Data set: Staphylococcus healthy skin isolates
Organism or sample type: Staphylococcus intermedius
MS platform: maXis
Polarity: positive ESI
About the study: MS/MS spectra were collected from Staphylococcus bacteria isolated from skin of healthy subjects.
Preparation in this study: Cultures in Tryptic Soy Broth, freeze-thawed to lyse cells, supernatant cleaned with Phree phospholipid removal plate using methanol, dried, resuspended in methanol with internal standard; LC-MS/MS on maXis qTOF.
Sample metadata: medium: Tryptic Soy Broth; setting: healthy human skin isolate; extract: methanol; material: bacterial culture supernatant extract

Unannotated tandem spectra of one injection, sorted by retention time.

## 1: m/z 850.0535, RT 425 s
mz,intensity
808.000,100
807.923,26
810.011,17
675.985,16
543.956,13
583.972,13
176.988,11
563.974,11
809.040,11
809.003,11
381.940,10
699.335,9
246.906,9
185.166,9

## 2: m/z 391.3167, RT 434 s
mz,intensity
313.276,100
331.281,61
239.231,31
97.106,13
332.274,12
313.213,12
95.090,11
191.030,10
333.256,10
109.099,10
331.244,10
109.073,8
332.239,4
314.945,3

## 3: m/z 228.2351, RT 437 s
mz,intensity
228.233,100
181.105,19
114.083,18
193.109,13
199.184,13
112.985,12
181.074,11

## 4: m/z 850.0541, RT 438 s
mz,intensity
808.000,100
850.048,58
809.022,30
807.923,29
176.971,19
328.969,18
458.988,18
675.977,17
451.976,16
563.964,15
357.947,15
353.210,14
234.027,14
325.094,13

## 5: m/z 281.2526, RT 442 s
mz,intensity
97.097,100
179.172,89
137.126,86
221.062,84
163.153,81
245.226,75
264.246,58
169.105,53
198.186,46
251.954,44
193.145,18

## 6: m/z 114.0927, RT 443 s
mz,intensity
114.092,100
101.513,6

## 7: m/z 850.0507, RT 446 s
mz,intensity
807.995,100
809.012,36
850.062,35
291.031,29
679.403,27
319.934,26
328.978,16
237.993,15
420.930,14
256.969,13
241.964,13
348.970,12
541.905,12
545.290,12

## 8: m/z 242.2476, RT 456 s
mz,intensity
242.244,100
121.097,20
171.122,19
223.125,17
225.108,16
224.200,13
207.138,10

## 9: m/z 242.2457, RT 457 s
mz,intensity
225.119,100
197.128,81

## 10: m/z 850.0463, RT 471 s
mz,intensity
807.995,100
850.041,30
809.004,21
563.960,15
319.931,11
676.005,11
564.978,9
297.940,9
175.993,9
675.981,9
411.857,8
655.966,7
299.923,7
543.962,7

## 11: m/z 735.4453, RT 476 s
mz,intensity
735.444,100
381.300,28
565.529,7
565.472,5
324.152,5
575.592,4
602.347,4
381.250,4
381.218,3
457.238,3
472.241,3
375.265,3
427.233,3
603.355,3

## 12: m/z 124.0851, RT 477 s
mz,intensity
124.087,100
123.096,12
124.062,11
123.722,4

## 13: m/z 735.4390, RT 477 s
mz,intensity
381.304,100
565.517,19
259.177,18
325.160,17
267.252,16
733.395,15
388.965,15
733.446,15
485.367,14
441.272,14
566.525,14
323.160,14
380.105,14
593.544,13

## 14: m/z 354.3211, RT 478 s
mz,intensity
354.322,100
331.306,99
313.299,51
113.060,27
349.312,26
97.047,26
251.165,25
95.017,24
314.259,23
277.289,21
117.079,19
307.114,18
337.324,18
333.305,16

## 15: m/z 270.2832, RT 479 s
mz,intensity
270.280,100
189.974,17
208.014,10
111.118,9
237.113,9
158.148,8
267.248,8
251.212,7
212.003,6

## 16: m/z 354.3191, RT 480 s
mz,intensity
331.301,100
313.300,49
169.188,24
260.200,19
227.178,18
175.120,18
231.124,16
264.259,15
147.089,14
331.262,14
332.292,13
255.205,12
293.174,11
247.033,10

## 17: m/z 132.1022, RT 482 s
mz,intensity
132.103,100
86.092,13

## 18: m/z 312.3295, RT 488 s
mz,intensity
312.328,100
310.307,21
310.282,13
253.258,11
310.349,6
293.284,6
270.277,5

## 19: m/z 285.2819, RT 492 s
mz,intensity
285.278,100
89.056,26
127.150,11
101.046,11
181.150,10
97.101,7
163.096,7
181.169,6
164.147,5
233.190,5
283.350,4
149.135,3

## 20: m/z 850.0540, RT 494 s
mz,intensity
808.001,100
809.006,61
850.054,30
675.944,28
675.981,22
563.961,19
451.946,17
585.937,16
234.960,14
259.174,14
381.286,14
341.164,14
391.867,14
251.165,13

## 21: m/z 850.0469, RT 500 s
mz,intensity
808.007,100
850.042,63
809.020,29
305.746,13
695.978,13
334.285,11
538.494,11
675.978,10
429.893,9
655.965,9
287.998,8
348.900,8
560.448,8
101.005,8

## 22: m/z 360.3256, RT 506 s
mz,intensity
267.271,100
269.282,86
204.052,74
183.194,55

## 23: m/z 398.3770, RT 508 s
mz,intensity
338.341,100
339.344,24
321.306,16
340.349,10
212.202,10
338.273,9
303.297,9
123.117,7
299.165,6
206.918,6
254.258,5
268.257,5
149.111,5
209.183,5

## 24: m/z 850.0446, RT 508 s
mz,intensity
808.021,100
850.045,80
675.962,34
809.017,30
471.963,23
236.943,17
808.117,17
411.940,16
298.899,16
471.882,15
523.975,14
586.876,14
495.333,13
191.112,13

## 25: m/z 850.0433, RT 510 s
mz,intensity
808.000,100
299.932,16
583.991,15
809.028,15
115.062,13
219.118,13
807.861,12
675.961,12
373.969,10
451.957,10
451.899,9
345.988,9
452.936,8
319.934,8

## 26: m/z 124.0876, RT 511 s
mz,intensity
124.087,100
83.064,10

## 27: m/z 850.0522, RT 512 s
mz,intensity
808.003,100
675.972,27
809.002,24
807.905,19
810.002,18
237.025,14
287.975,14
543.961,14
299.058,12
299.946,11
663.243,11
159.977,11
559.639,10
695.974,10

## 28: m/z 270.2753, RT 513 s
mz,intensity
209.795,100
253.206,92
152.988,91
251.213,85
129.982,36

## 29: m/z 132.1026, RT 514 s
mz,intensity
132.104,100
86.091,33

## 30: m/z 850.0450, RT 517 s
mz,intensity
807.991,100
850.049,50
807.896,31
675.991,26
809.023,17
175.988,15
808.938,15
655.972,14
391.930,13
245.946,11
447.020,11
449.944,11
359.964,11
312.288,11

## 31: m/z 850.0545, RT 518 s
mz,intensity
808.003,100
850.052,46
809.015,20
675.985,18
501.003,16
543.970,15
655.982,13
415.939,12
451.965,12
184.892,11
563.955,11
655.800,11
245.921,11
431.960,10

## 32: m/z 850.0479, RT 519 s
mz,intensity
808.003,100
850.057,32
807.924,24
809.036,20
675.988,19
245.935,19
543.973,17
319.931,15
563.980,12
681.335,11
693.972,11
357.944,10
369.932,10
810.015,10

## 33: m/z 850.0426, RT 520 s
mz,intensity
807.996,100
850.053,32
807.928,15
808.999,15
675.992,10
583.960,10
475.150,9
543.971,9
563.945,8
471.850,8
441.982,8
297.937,8
299.927,7
259.939,7

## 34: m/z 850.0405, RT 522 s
mz,intensity
807.997,100
850.050,48
807.934,29
809.018,21
675.984,18
227.929,14
563.955,13
431.958,12
573.973,11
319.938,10
211.138,10
226.920,10
254.955,10
245.904,9

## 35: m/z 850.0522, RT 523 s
mz,intensity
808.003,100
850.051,28
809.019,25
807.933,21
808.956,15
675.981,11
790.010,10
246.920,10
391.172,10
810.012,9
677.016,9
432.917,8
190.892,8
339.918,8

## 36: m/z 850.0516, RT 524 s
mz,intensity
808.002,100
850.063,43
675.971,17
236.954,17
175.990,16
676.983,16
87.042,11
808.974,11
451.962,10
656.944,9
523.964,9
530.209,9
269.960,8
359.931,8

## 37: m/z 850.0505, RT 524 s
mz,intensity
808.001,100
808.994,19
245.937,16
233.173,7
237.967,7
459.990,7
676.007,7
337.945,6
316.982,6
675.977,6
231.997,6
340.927,6
413.923,6
541.960,6

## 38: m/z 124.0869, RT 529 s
mz,intensity
124.089,100
123.964,13
123.093,10

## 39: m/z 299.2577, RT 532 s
mz,intensity
109.104,100
125.094,79
132.101,76
253.180,76
254.120,19

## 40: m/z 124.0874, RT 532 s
mz,intensity
124.086,100
108.860,6

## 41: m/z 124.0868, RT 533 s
mz,intensity
124.087,100
123.078,8
123.055,6
123.966,6

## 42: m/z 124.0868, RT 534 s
mz,intensity
124.084,100
106.431,7

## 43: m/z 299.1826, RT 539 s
mz,intensity
253.182,100
297.320,80
281.264,69
282.057,58

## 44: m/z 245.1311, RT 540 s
mz,intensity
245.129,100
120.090,17

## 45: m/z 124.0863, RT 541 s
mz,intensity
124.087,100
123.093,10
124.163,2

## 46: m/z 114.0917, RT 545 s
mz,intensity
114.090,100

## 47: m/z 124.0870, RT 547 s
mz,intensity
124.086,100
123.090,16
123.054,7

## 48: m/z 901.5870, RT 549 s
mz,intensity
901.580,100
645.341,14
405.138,6
539.487,6
645.177,4
313.269,4
659.337,4
576.344,4
163.035,4
538.499,4
347.088,3
646.350,3
556.509,3
497.303,3

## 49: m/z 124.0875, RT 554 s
mz,intensity
124.085,100
107.846,5

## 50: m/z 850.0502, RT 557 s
mz,intensity
808.002,100
850.043,60
807.929,18
808.993,18
675.964,12
371.116,11
676.009,7
808.891,7
175.132,6
411.947,6
593.542,5
228.901,5
243.918,5
290.008,5

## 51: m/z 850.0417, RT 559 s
mz,intensity
807.997,100
850.042,19
808.974,19
675.973,17
809.000,17
810.036,12
543.964,11
564.963,11
451.965,10
319.929,10
807.902,9
167.901,9
291.207,9
523.958,9

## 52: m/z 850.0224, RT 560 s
mz,intensity
807.992,100
809.011,28
850.028,19
675.973,15
233.176,10
290.937,7
319.937,7
543.966,7
677.012,7
245.942,7
695.995,7
410.720,7
583.959,7
484.353,7

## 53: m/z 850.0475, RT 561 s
mz,intensity
807.999,100
850.056,76
675.986,25
809.011,19
258.966,15
353.267,15
563.956,15
808.930,13
384.683,13
655.975,12
228.903,11
439.951,11
359.938,10
472.950,10

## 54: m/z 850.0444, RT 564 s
mz,intensity
808.002,100
850.055,32
675.992,16
227.925,13
808.999,13
431.949,10
298.904,8
807.909,7
236.969,7
415.045,7
173.986,6
636.984,6
808.751,6
473.920,6

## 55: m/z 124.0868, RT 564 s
mz,intensity
124.088,100
124.034,9
124.180,2

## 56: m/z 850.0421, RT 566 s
mz,intensity
807.997,100
675.971,23
807.912,14
809.005,13
431.944,12
676.050,10
175.989,8
328.971,8
320.910,7
319.928,7
635.983,7
805.303,7
237.218,6
356.060,6

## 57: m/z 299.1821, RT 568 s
mz,intensity
299.186,100
119.045,33
125.086,24

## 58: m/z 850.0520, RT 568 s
mz,intensity
808.001,100
850.058,41
807.925,18
809.014,18
227.917,15
807.866,12
543.955,12
348.980,10
339.943,10
359.023,9
808.948,9
584.012,9
222.175,8
236.969,8

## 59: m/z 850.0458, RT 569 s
mz,intensity
808.000,100
355.070,36
299.062,35
371.095,30
809.004,25
359.032,22
675.999,22
297.083,21
429.089,20
850.045,20
227.005,17
445.112,15
371.072,15
373.106,15

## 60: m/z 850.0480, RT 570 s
mz,intensity
371.100,100
808.004,60
299.062,53
355.069,49
356.073,43
850.049,35
446.121,29
445.127,25
223.066,23
808.995,21
267.007,20
503.122,19
675.984,19
389.109,18

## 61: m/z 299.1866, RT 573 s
mz,intensity
299.184,100
283.184,12
254.188,10
258.135,9
154.067,8

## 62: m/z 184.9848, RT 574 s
mz,intensity
161.972,100
133.967,90
167.182,75
114.957,74
181.971,66
184.985,62
144.086,60
179.977,53
161.945,31
134.924,18

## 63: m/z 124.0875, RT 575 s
mz,intensity
124.090,100
123.059,10
124.295,6
124.536,3

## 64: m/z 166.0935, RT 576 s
mz,intensity
166.096,100
148.088,26

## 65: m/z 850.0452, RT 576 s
mz,intensity
807.996,100
808.996,44
850.043,41
675.965,27
227.927,19
655.958,19
203.114,15
361.027,14
227.138,13
359.018,13
175.987,13
245.946,13
198.042,11
319.930,11

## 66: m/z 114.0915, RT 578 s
mz,intensity
114.089,100
114.174,3

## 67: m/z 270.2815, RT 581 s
mz,intensity
270.282,100
102.089,16
176.064,11
268.238,10
233.064,10
161.005,9
165.166,9
205.112,4

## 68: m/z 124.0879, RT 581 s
mz,intensity
124.087,100
123.087,10
123.965,4
124.125,1

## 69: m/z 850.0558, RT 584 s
mz,intensity
808.000,100
809.010,39
807.939,22
471.746,18
850.048,18
583.965,17
523.945,16
808.962,16
97.066,15
317.938,14
117.091,13
460.974,13
551.523,13
256.979,12

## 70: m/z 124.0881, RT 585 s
mz,intensity
124.086,100
123.093,13
124.056,7
124.351,3

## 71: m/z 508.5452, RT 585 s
mz,intensity
508.543,100
254.245,14
256.260,12
284.293,7
272.162,7
184.207,7
256.281,7
197.163,6
113.128,6
257.277,6
281.292,5
197.133,5
448.374,5
265.190,5

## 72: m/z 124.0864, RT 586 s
mz,intensity
124.087,100
123.095,18
124.113,5

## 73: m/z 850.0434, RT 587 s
mz,intensity
808.000,100
850.036,32
675.974,16
809.014,11
808.954,11
543.950,9
245.942,7
523.949,5
299.929,5
236.956,4
175.990,4
563.973,4
319.935,4
348.980,3

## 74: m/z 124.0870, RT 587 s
mz,intensity
124.086,100
123.079,11
123.107,10
124.261,6

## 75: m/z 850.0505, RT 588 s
mz,intensity
808.003,100
850.047,39
809.006,16
563.951,7
676.976,7
655.958,6
675.973,6
256.969,6
276.975,5
319.933,5
411.954,5
543.966,5
807.878,4
320.922,4

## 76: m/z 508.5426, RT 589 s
mz,intensity
508.543,100
256.269,11
424.966,3
262.129,3
282.269,3
256.214,3
447.382,3
230.194,2
506.407,2
466.486,2
286.271,2
476.671,2
504.063,1

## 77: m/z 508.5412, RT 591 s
mz,intensity
508.548,100
256.263,10
233.165,5
98.110,4
429.374,4
449.161,4
242.251,3
340.346,3
408.112,3
506.345,3
497.679,2
406.196,2

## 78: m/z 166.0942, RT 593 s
mz,intensity
166.098,100
124.077,12

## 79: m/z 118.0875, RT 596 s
mz,intensity
118.088,100
118.124,12
118.203,9
118.545,5

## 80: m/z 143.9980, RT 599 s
mz,intensity
133.976,100
132.968,85
114.956,69
115.964,67
121.965,55
116.972,52
117.979,30
126.954,24
126.969,21
117.965,21
84.948,20
84.959,19
97.976,18
99.947,17
